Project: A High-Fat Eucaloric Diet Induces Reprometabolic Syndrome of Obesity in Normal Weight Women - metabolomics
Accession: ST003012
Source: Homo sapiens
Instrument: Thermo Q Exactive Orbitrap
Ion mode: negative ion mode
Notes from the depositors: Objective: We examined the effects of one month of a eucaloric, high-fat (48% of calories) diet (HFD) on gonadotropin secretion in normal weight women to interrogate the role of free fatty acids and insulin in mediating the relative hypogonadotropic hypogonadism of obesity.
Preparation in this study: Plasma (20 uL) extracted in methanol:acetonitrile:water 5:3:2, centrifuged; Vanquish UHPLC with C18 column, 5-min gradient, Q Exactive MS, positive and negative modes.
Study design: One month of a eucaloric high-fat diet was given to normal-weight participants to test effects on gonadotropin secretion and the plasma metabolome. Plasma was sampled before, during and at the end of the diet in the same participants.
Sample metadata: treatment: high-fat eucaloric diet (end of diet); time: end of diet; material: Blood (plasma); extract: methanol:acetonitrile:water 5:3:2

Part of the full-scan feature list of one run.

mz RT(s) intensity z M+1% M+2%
866.591 217 6.8e4 - - -
76.987 217 5.2e4 - - -
131.011 218 5.2e4 - - -
701.539 218 5.1e4 - - -
114.008 218 1.3e5 - - -
130.027 218 1.2e5 - - -
182.047 219 3.8e5 - - -
141.020 219 3.8e5 - - -
116.923 219 3.7e5 - - -
133.014 219 2.7e5 - - -
186.041 219 2.6e5 - - -
158.054 219 2.5e5 - - -
144.019 219 2.1e5 - - -
156.031 219 1.9e5 - - -
144.043 219 1.6e5 - - -
212.057 219 1.6e5 - - -
171.030 219 1.5e5 - - -
199.062 219 1.4e5 - - -
198.042 219 1.4e5 - - -
189.041 219 1.2e5 - - -
144.030 219 1.2e5 - - -
160.025 219 1.2e5 - - -
184.026 219 1.0e5 - - -
148.034 219 9.1e4 - - -
185.070 219 8.9e4 - - -
280.096 219 8.6e4 - - -
159.050 219 8.6e4 - - -
225.053 219 7.6e4 - - -
180.041 219 6.8e4 - - -
309.122 219 6.1e4 - - -
162.054 219 5.8e4 - - -
236.069 219 9.8e4 - - -
318.122 219 9.1e4 - - -
245.116 219 8.5e4 - - -
114.948 219 7.7e4 - - -
212.077 219 7.6e4 - - -
149.035 219 7.0e4 - - -
160.087 219 6.8e4 - - -
190.036 220 1.3e5 - - -
149.009 220 1.0e5 - - -
140.024 220 9.2e4 - - -
202.037 220 8.2e4 - - -
195.042 220 6.5e4 - - -
598.371 220 6.1e4 - - -
174.041 220 3.8e5 - - -
163.025 220 3.1e5 - - -
213.053 220 1.4e5 - - -
161.010 220 1.1e5 - - -
148.025 220 9.9e4 - - -
199.037 220 6.6e4 - - -
139.025 220 6.2e4 - - -
344.138 220 6.5e4 - - -
121.014 221 1.6e5 - - -
79.016 221 6.1e4 - - -
145.015 221 3.5e5 - - -
123.030 221 3.4e5 - - -
123.019 221 3.0e5 - - -
80.000 221 1.8e5 - - -
162.041 221 1.6e5 - - -
227.069 221 1.6e5 - - -
175.025 221 1.4e5 - - -
121.998 221 1.2e5 - - -
128.024 221 9.1e4 - - -
216.052 221 8.8e4 - - -
174.030 221 7.5e4 - - -
153.030 221 6.8e4 - - -
109.014 221 5.0e4 - - -
84.008 221 3.1e5 - - -
173.057 221 2.5e5 - - -
108.032 221 1.9e5 - - -
177.041 221 1.9e5 - - -
158.035 221 1.9e5 - - -
181.051 221 1.6e5 - - -
185.046 221 1.6e5 - - -
209.058 221 1.4e5 - - -
168.031 221 1.3e5 - - -
133.998 221 1.2e5 - - -
205.966 221 1.2e5 - - -
93.019 221 1.1e5 - - -
167.035 221 1.0e5 - - -
109.998 221 8.0e4 - - -
207.088 221 6.6e4 - - -
105.019 221 6.5e4 - - -
253.217 221 6.0e4 - - -
129.031 221 5.5e4 - - -
109.022 221 5.4e4 - - -
116.932 222 4.0e5 - - -
156.944 222 2.2e5 - - -
116.933 222 1.9e5 - - -
158.975 222 1.7e5 - - -
182.950 222 1.7e5 - - -
212.069 222 1.2e5 - - -
141.030 222 1.1e5 - - -
140.939 222 9.7e4 - - -
92.013 222 8.2e4 - - -
117.935 222 7.9e4 - - -
292.132 222 7.7e4 - - -
159.942 222 7.6e4 - - -
162.086 222 7.2e4 - - -
267.100 222 7.1e4 - - -
192.088 222 6.8e4 - - -
265.121 222 6.2e4 - - -
175.081 222 5.3e4 - - -
190.109 222 5.8e4 - - -
132.030 222 1.1e5 - - -
129.031 222 5.3e4 - - -
65.997 223 4.0e5 - - -
190.073 223 4.0e5 - - -
150.030 223 4.0e5 - - -
121.027 223 3.0e5 - - -
96.008 223 2.8e5 - - -
197.058 223 2.6e5 - - -
94.040 223 2.6e5 - - -
136.014 223 2.3e5 - - -
119.043 223 1.9e5 - - -
93.027 223 1.7e5 - - -
132.922 223 1.7e5 - - -
84.019 223 1.6e5 - - -
121.003 223 1.4e5 - - -
148.014 223 1.4e5 - - -
151.050 223 1.4e5 - - -
203.068 223 1.2e5 - - -
204.052 223 1.1e5 - - -
94.028 223 1.1e5 - - -
116.961 223 1.1e5 - - -
137.939 223 8.2e4 - - -
137.071 223 7.1e4 - - -
129.019 223 7.0e4 - - -
262.988 223 6.7e4 - - -
112.014 223 6.7e4 - - -
238.093 223 6.6e4 - - -
111.038 223 6.0e4 - - -
176.065 223 5.6e4 - - -
137.046 223 2.7e5 - - -
106.003 223 1.7e5 - - -
140.009 223 8.0e4 - - -
154.025 223 5.1e4 - - -
160.087 223 6.1e4 - - -
174.933 224 9.5e4 - - -
277.004 224 6.1e4 - - -
149.035 224 5.8e4 - - -
192.082 224 7.6e4 - - -
159.938 224 4.4e5 - - -
201.957 224 1.4e5 - - -
142.943 224 6.4e4 - - -
139.061 224 5.9e4 - - -
885.551 225 3.1e5 1 54 -
728.559 225 1.8e5 - - -
874.492 225 1.1e5 - - -
922.492 225 9.8e4 - - -
178.066 225 9.7e4 - - -
612.386 225 9.1e4 - - -
594.376 225 9.0e4 - - -
755.580 225 8.9e4 - - -
185.074 225 8.3e4 - - -
688.582 225 8.2e4 - - -
403.325 225 8.0e4 - - -
100.925 225 8.0e4 - - -
453.271 225 7.1e4 - - -
445.369 225 6.6e4 - - -
551.363 225 5.8e4 - - -
752.561 225 5.6e4 - - -
617.483 225 5.5e4 - - -
598.371 225 4.8e4 - - -
898.492 225 1.6e5 1 57 -
134.893 225 1.6e5 - - -
288.073 225 1.6e5 - - -
194.049 225 1.6e5 - - -
861.551 225 9.1e4 - - -
178.081 225 6.2e4 - - -
126.066 225 5.6e4 - - -
139.070 225 5.4e4 - - -
112.003 225 3.7e4 - - -
119.035 225 3.5e5 - - -
141.066 225 8.7e4 - - -
147.075 225 5.9e4 - - -
748.530 225 5.4e4 - - -
722.514 225 4.5e4 - - -
866.591 226 4.4e5 1 53 19
792.577 226 4.0e5 1 48 29
818.591 226 3.1e5 1 39 -
700.530 226 1.8e5 - - -
754.577 226 1.7e5 - - -
890.593 226 1.4e5 1 59 -
595.495 226 1.1e5 - - -
820.607 226 1.0e5 - - -
93.399 226 7.3e4 - - -
750.546 226 7.1e4 - - -
161.913 226 7.1e4 - - -
871.692 226 7.0e4 - - -
91.841 226 7.0e4 - - -
168.077 226 6.4e4 - - -
256.846 226 3.3e5 - - -
844.608 226 9.1e4 - - -
257.847 226 8.4e4 - - -
201.906 226 7.9e4 - - -
729.563 226 5.3e4 - - -
855.593 226 3.9e4 - - -
160.935 226 3.6e5 1 14 -
351.203 226 1.5e5 - - -
